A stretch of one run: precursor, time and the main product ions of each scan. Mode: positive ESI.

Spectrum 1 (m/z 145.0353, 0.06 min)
(145.0354 28) (126.9556 28) (122.0193 999) (121.9662 134) (120.0234 10) (104.0087 45) (103.9552 13) (97.0076 55) (84.9599 105) (78.9972 15) (62.9294 12) (60.9870 13)

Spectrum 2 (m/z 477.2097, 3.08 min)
(477.2109 999) (331.1325 130) (179.0481 90) (131.0103 74) (120.0808 110) (86.0964 121) (84.0444 109) (76.0217 146) (72.0811 62) (66.9035 58) (61.9480 56)

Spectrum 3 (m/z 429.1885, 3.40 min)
(429.1884 999) (378.0178 44) (86.0965 187) (61.9594 41)

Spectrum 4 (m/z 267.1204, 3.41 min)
(267.1203 999) (173.0959 66) (147.1179 60) (126.1280 131) (81.0701 63) (81.0333 58) (67.0546 74) (65.9745 55)

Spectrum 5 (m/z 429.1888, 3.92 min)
(429.1872 999) (410.2890 108) (369.2838 113) (368.2793 125) (276.2324 89)

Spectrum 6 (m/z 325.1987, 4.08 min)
(325.1977 999) (241.0242 60) (170.0919 75) (156.0113 395)

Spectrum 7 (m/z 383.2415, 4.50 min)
(383.2414 999) (153.0915 74) (151.1123 79) (141.0911 79) (137.0965 116) (123.0801 72) (121.1013 130) (119.0853 78) (107.0492 73) (95.0857 92) (93.0700 102) (85.0650 149) (83.0856 64) (81.0700 135) (79.0547 69) (70.9197 49) (67.0547 132) (57.0704 131)

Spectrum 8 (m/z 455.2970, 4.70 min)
(455.2985 999) (153.7403 54) (126.0141 57) (124.2509 61) (113.4107 54) (57.2999 39)

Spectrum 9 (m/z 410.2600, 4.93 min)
(410.2599 999) (120.0183 27) (81.0701 28) (76.8771 22)

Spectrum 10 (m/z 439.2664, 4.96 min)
(269.1362 999) (169.0470 526)

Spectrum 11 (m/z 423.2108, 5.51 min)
(149.8079 427) (148.9373 435) (109.1014 979) (81.0705 396) (71.0496 436) (67.0545 999) (53.0809 315)

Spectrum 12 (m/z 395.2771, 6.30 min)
(395.2770 999) (392.8739 10) (327.1977 11) (195.1104 11) (143.0775 12) (95.0855 11) (86.0076 11) (81.9070 9) (57.0704 10)

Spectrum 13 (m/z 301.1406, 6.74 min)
(301.1417 999) (283.2068 56) (240.0998 113) (219.2678 49) (199.1123 79) (185.1332 77) (184.0735 73) (173.1329 74) (155.0859 84) (141.1279 68) (139.0751 67) (133.1011 53) (131.0862 101) (99.0807 84) (81.0699 49) (79.0543 49) (64.9688 53)

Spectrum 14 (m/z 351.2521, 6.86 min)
(351.2509 999) (336.2832 13) (259.8521 14) (209.1152 15) (201.0442 26) (119.0855 12) (95.0854 23) (86.0963 12) (81.0701 18) (67.0544 25)

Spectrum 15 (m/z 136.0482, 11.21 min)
(136.0502 228) (109.0764 999)

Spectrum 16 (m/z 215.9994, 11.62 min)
(173.9887 519) (87.9770 999) (73.9943 39) (51.9308 31)

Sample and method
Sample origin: Mus musculus
Instrument: Q Exactive
Preparation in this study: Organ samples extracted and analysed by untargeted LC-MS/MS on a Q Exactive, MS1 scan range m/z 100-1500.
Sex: female
Material: trachea
Project: ABX 3D Mouse Plates 22-28
